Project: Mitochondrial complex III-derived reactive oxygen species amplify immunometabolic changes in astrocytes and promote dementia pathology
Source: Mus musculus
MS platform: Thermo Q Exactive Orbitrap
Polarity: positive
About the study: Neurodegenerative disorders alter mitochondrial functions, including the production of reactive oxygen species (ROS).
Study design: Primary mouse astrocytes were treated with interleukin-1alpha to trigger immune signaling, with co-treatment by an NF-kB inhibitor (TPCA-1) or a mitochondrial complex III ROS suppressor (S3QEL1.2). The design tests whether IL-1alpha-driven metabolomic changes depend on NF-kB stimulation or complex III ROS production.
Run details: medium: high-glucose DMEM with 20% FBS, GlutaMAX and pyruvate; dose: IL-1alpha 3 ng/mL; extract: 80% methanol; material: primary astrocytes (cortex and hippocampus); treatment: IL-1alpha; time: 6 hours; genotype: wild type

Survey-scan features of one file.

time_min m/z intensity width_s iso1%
17.11 322.965 9.3e4 93 -
17.13 227.060 3.2e5 194 10
17.13 300.983 1.9e5 98 -
17.13 261.120 4.9e4 63 -
17.13 281.938 4.8e4 91 -
17.15 167.055 6.1e4 220 -
17.15 293.988 4.8e4 75 -
17.17 275.978 7.2e4 88 -
17.22 240.011 9.4e4 101 -
17.22 331.944 5.1e4 75 -
17.24 432.887 3.9e4 77 -
17.24 423.949 3.7e4 70 -
17.28 198.000 5.1e4 102 -
17.28 104.992 4.0e4 68 -
17.33 118.083 5.6e4 16 -
17.35 243.983 2.6e5 73 -
17.37 284.959 1.1e5 69 -
17.37 223.041 5.3e4 82 -
17.37 158.922 4.7e4 77 -
17.37 245.980 4.0e4 65 -
17.39 351.937 4.0e4 68 -
17.41 264.028 4.5e4 75 -
17.41 359.915 3.8e4 70 -
17.44 220.925 7.1e4 64 -
17.44 454.869 4.2e4 64 -
17.46 300.891 5.0e4 74 -
17.46 346.981 3.8e4 65 -
17.48 128.953 1.0e5 64 -
17.50 88.112 2.4e5 379 -
17.50 183.974 1.2e5 77 -
17.50 298.944 6.0e4 48 -
17.50 456.858 3.9e4 67 -
17.52 164.930 1.4e5 77 -
17.52 203.060 1.1e5 113 -
17.52 202.056 7.4e4 103 -
17.52 329.005 6.1e4 116 -
17.52 299.978 4.0e4 74 -
17.52 344.897 3.7e4 75 -
23.53 124.087 4.5e4 12 -
